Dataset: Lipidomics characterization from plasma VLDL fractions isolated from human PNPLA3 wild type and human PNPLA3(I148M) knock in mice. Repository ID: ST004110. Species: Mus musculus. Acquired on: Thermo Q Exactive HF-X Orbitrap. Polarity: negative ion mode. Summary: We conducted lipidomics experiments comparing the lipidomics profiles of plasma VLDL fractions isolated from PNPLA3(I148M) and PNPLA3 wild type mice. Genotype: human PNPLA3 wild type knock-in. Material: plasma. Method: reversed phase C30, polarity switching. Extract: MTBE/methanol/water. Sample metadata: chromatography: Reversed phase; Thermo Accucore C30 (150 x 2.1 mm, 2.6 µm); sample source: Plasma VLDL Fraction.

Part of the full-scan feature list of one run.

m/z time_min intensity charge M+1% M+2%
249.0061 0.22 2.0e5 - - -
248.9450 0.22 1.9e5 - - -
586.9030 0.22 8.7e4 - - -
584.9062 0.24 7.5e4 - - -
236.9299 0.30 2.7e5 - - -
303.9139 0.30 2.5e5 - - -
248.9493 0.30 1.6e5 - - -
249.0029 0.42 1.6e5 - - -
232.9314 0.44 2.0e5 - - -
352.8542 0.44 1.7e5 - - -
239.9029 0.44 7.6e4 - - -
299.9192 0.52 2.7e5 - - -
348.8592 0.52 2.6e5 - - -
212.8816 0.52 2.4e5 - - -
362.8759 0.52 2.1e5 - - -
303.9139 0.52 9.6e4 - - -
275.8797 0.52 7.1e4 - - -
222.8976 0.52 6.9e4 - - -
262.9896 0.52 6.6e4 - - -
311.1689 0.53 2.1e5 - - -
844.9481 0.53 1.3e5 - - -
343.0874 0.53 9.4e4 - - -
346.8599 0.53 6.8e4 - - -
248.7299 0.55 7.2e4 - - -
236.9293 0.56 9.7e4 - - -
369.8784 0.65 8.3e4 - - -
248.9404 0.67 1.8e5 - - -
337.9064 0.69 1.6e5 - - -
212.8816 0.73 2.5e5 - - -
237.9306 0.73 1.1e5 - - -
281.0836 0.73 9.7e4 - - -
202.9179 0.73 8.6e4 - - -
314.9092 0.84 2.2e5 - - -
378.9189 0.85 1.0e5 - - -
620.8643 0.87 7.7e4 - - -
229.9150 0.90 3.0e5 - - -
215.1146 0.90 2.3e5 - - -
249.0058 0.90 1.8e5 - - -
226.9656 0.90 1.2e5 - - -
224.9157 0.91 1.9e5 - - -
